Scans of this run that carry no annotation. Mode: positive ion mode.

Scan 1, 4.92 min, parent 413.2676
411.306|1000

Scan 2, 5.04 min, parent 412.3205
260.239|48
410.302|294
412.321|1000

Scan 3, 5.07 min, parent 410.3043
258.226|29
410.305|1000

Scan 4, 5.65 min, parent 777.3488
777.348|1000

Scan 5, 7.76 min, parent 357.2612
130.050|22
296.295|839
297.297|272
298.298|61
357.261|1000

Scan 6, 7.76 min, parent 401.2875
95.087|23
239.237|29
281.250|73
296.294|750
297.298|237
298.305|25
401.287|1000

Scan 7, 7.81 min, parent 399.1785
142.940|83
296.294|1000
297.300|289
399.178|379

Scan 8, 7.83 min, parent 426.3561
95.088|52
109.103|47
307.263|1000
308.267|318
309.268|63
426.358|217

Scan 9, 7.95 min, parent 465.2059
365.144|204
383.160|139
384.157|61
385.291|1000
386.294|401
401.163|61
419.173|331
420.182|76
421.176|105
437.189|223

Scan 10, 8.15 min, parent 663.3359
543.385|105
663.334|1000

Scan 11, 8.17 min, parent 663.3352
543.391|33
561.397|36
663.335|1000

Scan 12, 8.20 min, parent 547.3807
547.380|1000

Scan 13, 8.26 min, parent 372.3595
283.263|1000
284.266|162
285.268|25
310.311|846
311.314|257
312.313|37
313.273|123
354.336|111
355.341|29

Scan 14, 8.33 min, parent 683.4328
683.433|1000

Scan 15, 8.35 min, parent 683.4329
683.432|1000

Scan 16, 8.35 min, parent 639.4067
553.293|28
639.407|1000

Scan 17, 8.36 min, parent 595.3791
171.069|43
595.380|1000

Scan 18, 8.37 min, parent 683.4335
683.432|1000

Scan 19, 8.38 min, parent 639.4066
553.303|27
639.409|1000

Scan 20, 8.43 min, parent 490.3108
133.087|81
144.076|50
323.150|53
333.190|59
377.220|56
487.301|59
487.359|96
487.798|61
488.357|53
490.310|1000

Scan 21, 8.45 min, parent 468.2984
133.087|87
233.069|60
465.305|80
465.790|77
466.301|71
468.297|1000

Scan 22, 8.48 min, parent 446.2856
133.082|70
144.078|56
283.265|71
443.271|75
443.337|63
443.779|57
446.283|1000

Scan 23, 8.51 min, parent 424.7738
309.278|93
324.327|1000
325.327|146
339.209|37
385.176|157
387.175|43
424.773|108

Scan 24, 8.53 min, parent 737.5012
737.499|1000

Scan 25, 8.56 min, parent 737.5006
737.499|1000

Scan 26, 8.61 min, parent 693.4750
693.474|1000

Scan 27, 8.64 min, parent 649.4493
649.450|1000

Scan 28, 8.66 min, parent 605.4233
605.422|1000

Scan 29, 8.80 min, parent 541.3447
133.087|31
144.080|37
166.090|44
177.114|39
289.164|39
333.183|39
525.274|39
538.849|50
541.346|1000

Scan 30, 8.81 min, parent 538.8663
133.090|697
144.076|832
166.089|431
177.115|1000
221.134|474
333.186|584
419.226|431

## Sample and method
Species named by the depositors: Homo sapiens
Mass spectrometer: maXis
Material: child mattress dust
Health: asthma
Data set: Mattress Dust
